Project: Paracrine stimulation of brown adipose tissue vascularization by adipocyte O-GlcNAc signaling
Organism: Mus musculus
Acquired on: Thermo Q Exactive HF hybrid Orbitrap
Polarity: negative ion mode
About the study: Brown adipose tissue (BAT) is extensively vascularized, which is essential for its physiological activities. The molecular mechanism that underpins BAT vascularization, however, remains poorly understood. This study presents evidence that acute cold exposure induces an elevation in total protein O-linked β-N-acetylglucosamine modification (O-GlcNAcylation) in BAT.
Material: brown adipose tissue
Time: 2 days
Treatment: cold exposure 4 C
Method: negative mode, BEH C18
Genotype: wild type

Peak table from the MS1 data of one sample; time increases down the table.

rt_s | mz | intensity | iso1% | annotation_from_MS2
41 | 266.037 | 4.5e5 | - |
41 | 306.076 | 4.3e5 | - |
41 | 191.073 | 3.8e5 | - |
42 | 112.986 | 3.5e7 | 3 |
42 | 199.038 | 1.4e7 | 5 | C5H12O6P-
42 | 128.960 | 8.5e6 | - |
42 | 369.022 | 6.2e6 | 9 |
42 | 171.028 | 5.0e6 | 5 |
42 | 243.062 | 2.8e6 | 9 |
42 | 384.996 | 2.8e6 | 10 |
42 | 157.012 | 1.9e6 | 4 |
42 | 267.025 | 1.8e6 | - |
42 | 346.056 | 1.7e6 | 10 |
42 | 437.009 | 1.4e6 | 10 |
42 | 452.983 | 1.3e6 | 11 |
42 | 114.056 | 1.2e6 | - |
42 | 130.051 | 1.1e6 | - |
42 | 229.069 | 1.0e6 | - |
42 | 145.051 | 1.0e6 | - |
42 | 186.038 | 8.6e5 | - |
42 | 125.018 | 8.5e5 | - |
42 | 119.035 | 8.2e5 | - |
42 | 164.957 | 8.2e5 | - |
42 | 662.158 | 7.4e5 | - |
42 | 78.959 | 6.8e5 | - |
42 | 182.044 | 6.7e5 | - |
42 | 166.018 | 6.6e5 | - |
42 | 133.051 | 6.2e5 | - |
42 | 222.049 | 5.4e5 | - |
42 | 187.001 | 5.3e5 | - |
42 | 495.100 | 4.8e5 | - |
42 | 222.098 | 4.7e5 | - |
42 | 156.028 | 4.6e5 | - |
42 | 520.970 | 4.5e5 | - |
42 | 209.067 | 4.2e5 | - |
42 | 289.067 | 4.0e5 | - |
42 | 283.068 | 4.0e5 | - |
42 | 330.575 | 3.9e5 | - |
42 | 147.066 | 3.7e5 | - |
42 | 586.095 | 3.7e5 | - |
42 | 266.088 | 3.6e5 | - |
42 | 135.031 | 6.6e6 | 4 | C5H3N4O-
42 | 267.073 | 3.5e6 | 9 |
42 | 184.059 | 2.7e6 | 6 |
42 | 111.020 | 1.9e6 | - |
42 | 180.067 | 1.8e6 | 10 |
42 | 196.947 | 1.7e6 | - |
42 | 145.098 | 1.5e6 | - |
42 | 207.969 | 7.4e5 | - |
42 | 104.954 | 4.9e5 | - |
42 | 172.023 | 4.5e5 | - |
42 | 335.061 | 4.4e5 | - |
43 | 151.026 | 5.9e6 | 5 |
43 | 213.086 | 1.1e6 | - |
43 | 203.019 | 6.4e5 | - |
43 | 248.054 | 5.0e5 | - |
43 | 259.982 | 4.7e5 | - |
43 | 343.943 | 4.6e5 | - |
43 | 327.970 | 3.9e5 | - |
43 | 219.013 | 3.7e5 | - |
43 | 112.986 | 6.5e7 | 2 |
44 | 180.973 | 8.2e6 | 3 |
44 | 316.948 | 3.0e6 | 5 |
44 | 400.909 | 1.5e6 | 7 |
44 | 113.989 | 1.3e6 | - |
44 | 484.870 | 1.3e6 | 8 |
44 | 468.896 | 8.3e5 | 9 |
44 | 384.935 | 6.5e5 | - |
44 | 128.960 | 1.3e7 | 2 |
44 | 248.960 | 1.1e7 | 4 |
44 | 264.934 | 8.0e6 | 4 |
44 | 332.922 | 4.2e6 | 5 |
44 | 196.947 | 2.8e6 | 3 |
44 | 416.883 | 1.6e6 | 7 |
44 | 216.031 | 8.2e5 | 6 |
44 | 568.832 | 7.2e5 | 10 |
44 | 552.857 | 7.0e5 | 10 |
44 | 584.806 | 4.7e5 | 11 |
44 | 86.986 | 4.2e5 | - |
44 | 84.991 | 4.1e5 | - |
45 | 348.896 | 3.1e6 | 6 |
45 | 280.908 | 3.0e6 | 4 |
45 | 500.844 | 1.2e6 | 7 |
45 | 432.857 | 9.8e5 | 9 |
45 | 516.818 | 5.1e5 | 11 |
45 | 636.820 | 4.5e5 | 9 |
45 | 652.794 | 3.9e5 | 13 |
46 | 364.870 | 1.2e6 | - |
46 | 296.882 | 5.4e5 | - |
46 | 212.921 | 3.8e5 | - |
46 | 241.092 | 6.0e5 | 9 |
46 | 218.103 | 5.5e5 | - | pantothenic acid, C9H17NO5 [M-H]-
47 | 102.957 | 4.0e5 | - |
47 | 112.986 | 3.6e7 | - |
47 | 194.103 | 4.1e5 | 8 |
49 | 112.986 | 2.2e7 | - |
50 | 173.104 | 2.1e6 | 6 | C6H14N4O2 [M-H]-
50 | 330.078 | 7.0e5 | - |
53 | 89.024 | 1.6e6 | - |
53 | 180.067 | 6.2e5 | 2 | C9H10NO3-
